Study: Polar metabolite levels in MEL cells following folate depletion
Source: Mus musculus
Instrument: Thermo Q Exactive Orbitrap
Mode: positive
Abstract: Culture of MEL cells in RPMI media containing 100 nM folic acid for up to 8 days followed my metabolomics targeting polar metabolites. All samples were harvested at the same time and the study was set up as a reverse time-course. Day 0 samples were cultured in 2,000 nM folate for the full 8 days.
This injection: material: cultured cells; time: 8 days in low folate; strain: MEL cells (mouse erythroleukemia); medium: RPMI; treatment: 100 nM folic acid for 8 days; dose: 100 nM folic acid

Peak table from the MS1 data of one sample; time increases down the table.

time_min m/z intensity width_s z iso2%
6.59 292.155 1.0e5 13 - -
6.59 286.117 8.3e4 27 - -
6.59 245.160 8.3e4 17 - -
6.59 203.183 6.3e4 35 - -
6.59 155.107 5.9e4 10 - -
6.59 496.420 5.8e4 4 - -
6.61 194.102 6.0e5 19 - -
6.61 176.092 2.6e5 19 - -
6.61 236.998 7.9e4 65 - -
6.61 465.169 7.6e4 12 1 -
6.64 125.107 7.0e4 52 - -
6.66 310.196 1.3e5 20 - -
6.66 269.170 7.3e4 18 - -
6.69 262.068 1.6e5 16 - -
6.69 250.109 1.3e5 13 - -
6.69 247.098 1.2e5 19 - -
6.69 150.112 9.7e4 141 - -
6.69 373.144 6.7e4 13 - -
6.71 158.081 6.6e4 46 - -
6.71 171.185 6.1e4 37 - -
6.74 90.091 3.1e5 13 - -
6.74 118.123 1.6e5 15 - -
6.74 146.117 9.7e4 10 - -
6.74 193.118 6.3e4 16 - -
6.74 328.086 1.1e5 16 - -
6.76 185.184 1.7e5 108 - -
6.78 166.107 3.2e5 19 - -
6.81 178.123 2.4e5 23 - -
6.83 240.156 1.1e5 18 - -
6.88 197.114 1.6e5 15 - -
6.91 156.149 2.7e5 326 - -
6.91 190.012 2.4e5 18 - -
6.91 153.054 6.0e4 16 - -
6.91 153.051 5.7e4 46 - -
6.93 158.165 8.0e5 386 - -
6.93 203.139 3.1e5 17 - -
6.93 429.245 1.3e5 23 1 -
6.93 128.953 1.2e5 31 - -
6.95 237.108 6.6e5 48 - -
6.95 117.139 9.4e4 35 - -
6.95 257.153 8.2e4 17 - -
6.95 286.661 6.8e4 10 2 -
6.95 253.103 6.3e4 29 - -
6.95 120.102 6.3e4 17 - -
6.98 145.170 6.7e4 33 - -
6.98 156.987 6.1e4 31 - -
7.00 129.102 1.6e5 21 - -
7.00 212.118 9.2e4 25 - -
7.00 161.165 7.2e4 27 - -
7.03 158.154 7.4e5 23 1 -
7.03 168.077 2.3e5 18 - -
7.07 177.088 1.2e5 17 - -
7.11 181.028 6.9e5 29 - -
7.11 165.051 5.5e5 31 1 15
7.11 141.139 4.4e5 365 1 -
7.11 89.107 4.3e5 86 - -
7.11 142.035 1.2e5 24 - -
7.11 129.139 1.1e5 34 - -
7.11 158.012 9.0e4 31 - -
7.11 198.087 7.8e4 19 - -
7.11 199.001 7.0e4 26 - -
7.11 245.149 7.0e4 38 - -
7.11 204.995 6.5e4 23 - -
7.11 151.012 6.4e4 36 - -
7.11 238.111 6.4e4 28 - -
7.11 208.118 5.9e4 22 - -
7.11 224.128 5.7e4 18 - -
7.14 219.097 6.7e5 13 1 -
7.14 140.002 6.3e5 31 - -
7.14 214.032 3.1e5 34 - -
7.14 124.024 2.7e5 28 - -
7.14 230.006 1.6e5 20 - -
7.14 264.155 1.5e5 10 - -
7.14 149.013 1.4e5 58 - -
7.14 98.975 1.3e5 29 - -
7.14 162.998 1.0e5 66 - -
7.14 315.172 8.8e4 8 2 -
7.14 159.168 8.6e4 59 - -
7.14 246.074 7.5e4 23 - -
7.14 257.074 7.2e4 16 - -
7.14 255.009 6.8e4 29 - -
7.14 186.160 5.9e4 26 - -
7.18 248.113 4.7e5 14 - -
7.18 249.108 2.2e5 11 - -
7.18 371.192 1.7e5 8 - -
7.18 164.092 1.4e5 11 - -
7.18 186.196 1.4e5 60 - -
7.18 75.100 1.4e5 88 - -
7.18 367.197 1.2e5 9 - -
7.18 220.118 1.1e5 12 - -
7.18 174.014 9.5e4 9 - -
7.18 168.069 8.4e4 12 - -
7.18 307.122 8.2e4 12 - -
7.18 285.165 7.9e4 13 - -
7.18 312.120 6.9e4 9 - -
7.18 257.186 5.9e4 9 - -
7.22 234.145 6.4e5 11 - -
7.22 172.060 5.6e5 9 - -
7.22 211.069 3.8e5 7 - -
7.22 327.166 2.1e5 8 - -
7.22 201.087 2.1e5 7 - -
7.22 121.040 1.8e5 9 - -
7.22 157.061 1.7e5 9 - -
7.22 396.088 1.5e5 9 - -
7.22 171.076 1.5e5 11 - -
7.22 188.055 1.4e5 11 - -
7.22 246.133 1.3e5 18 - -
7.22 84.044 1.2e5 14 - -
7.22 129.066 1.1e5 11 - -
7.22 246.108 9.9e4 9 - -
7.22 341.182 9.7e4 8 - -
7.22 314.123 9.7e4 6 - -
7.22 300.047 9.2e4 7 - -
7.22 291.166 8.7e4 5 - -
7.22 274.106 7.0e4 19 - -
7.22 287.135 6.4e4 5 - -
7.24 374.105 7.7e5 8 1 -
7.24 261.144 7.5e5 8 1 -
7.24 284.074 2.2e5 8 - -
7.24 357.176 2.1e5 7 - -
7.24 281.113 6.5e4 11 - -
7.24 284.134 6.1e4 9 - -
7.26 205.082 8.1e5 11 - -
7.26 307.150 6.5e5 7 1 -
7.26 194.048 5.7e5 18 - -
7.26 316.102 5.7e5 7 1 -
7.26 304.150 5.0e5 6 1 -
7.26 467.187 4.0e5 6 1 -
7.26 191.103 3.3e5 9 - -
7.26 123.097 3.3e5 11 - -
7.26 311.087 3.3e5 6 1 -
7.26 377.155 2.9e5 6 - -
7.26 250.139 2.8e5 8 - -
7.26 346.054 2.5e5 7 1 -
7.26 226.071 2.4e5 7 - -
7.26 415.042 1.9e5 176 - -
7.26 170.092 1.8e5 11 - -
7.26 320.145 1.7e5 5 - -
7.26 118.082 1.7e5 9 - -
7.26 390.079 1.6e5 7 - -
7.26 234.097 1.4e5 9 - -
7.26 184.072 1.3e5 9 - -
7.26 274.140 1.3e5 7 - -
7.26 161.092 1.3e5 9 - -
7.26 469.202 1.3e5 7 - -
7.26 174.076 1.2e5 11 - -
7.26 344.145 1.2e5 6 - -
7.26 339.176 9.4e4 7 - -
7.26 156.077 9.1e4 23 - -
7.26 284.099 8.5e4 13 - -
7.26 295.128 8.2e4 9 - -
7.26 252.144 7.5e4 15 - -
7.26 188.092 7.5e4 14 - -
7.26 103.956 7.3e4 19 - -
7.26 356.218 7.2e4 9 - -
7.26 257.149 7.1e4 7 - -
7.26 309.129 6.5e4 7 - -
7.26 315.143 6.1e4 7 - -
7.26 310.164 6.1e4 7 - -
7.28 282.083 5.0e5 7 1 -
7.30 144.138 1.9e5 16 - -
7.30 179.049 1.7e5 9 - -
7.30 392.118 1.4e5 8 - -
7.30 133.134 9.6e4 37 - -
7.30 300.217 8.0e4 7 - -
7.30 278.064 6.8e4 7 - -
7.30 428.084 6.1e4 6 - -
7.30 416.373 6.1e4 7 - -
7.33 210.196 6.8e5 69 - -
7.33 158.045 6.4e5 11 - -
7.33 192.087 5.3e5 11 - -
7.33 116.060 2.2e5 11 - -
7.33 220.129 2.2e5 7 - -
7.33 183.149 1.0e5 9 - -
7.33 424.363 1.0e5 11 - -
7.33 290.269 1.0e5 9 - -
7.33 383.217 7.9e4 7 - -
7.33 364.087 7.6e4 7 - -
7.33 348.070 7.5e4 7 - -
7.33 308.043 7.1e4 17 - -
7.33 272.138 7.0e4 22 - -
7.33 473.101 6.9e4 7 - -
7.33 340.267 6.6e4 5 - -
7.33 462.124 6.5e4 7 - -
7.33 360.237 6.4e4 7 - -
7.33 400.243 6.1e4 7 - -
7.33 411.046 6.0e4 9 - -
7.37 241.117 7.2e5 23 - -
7.37 116.079 5.0e5 14 - -
7.37 290.134 4.2e5 10 - -
7.37 221.017 2.4e5 23 - -
7.37 116.052 2.3e5 16 - -
7.37 732.552 2.1e5 30 - -
7.37 127.050 2.1e5 9 - -
7.37 352.321 1.5e5 6 - -
7.37 197.053 1.3e5 9 - -
7.37 371.326 1.3e5 6 - -
7.37 314.034 9.9e4 7 - -
7.37 356.123 9.5e4 9 - -
7.37 407.176 9.4e4 7 - -
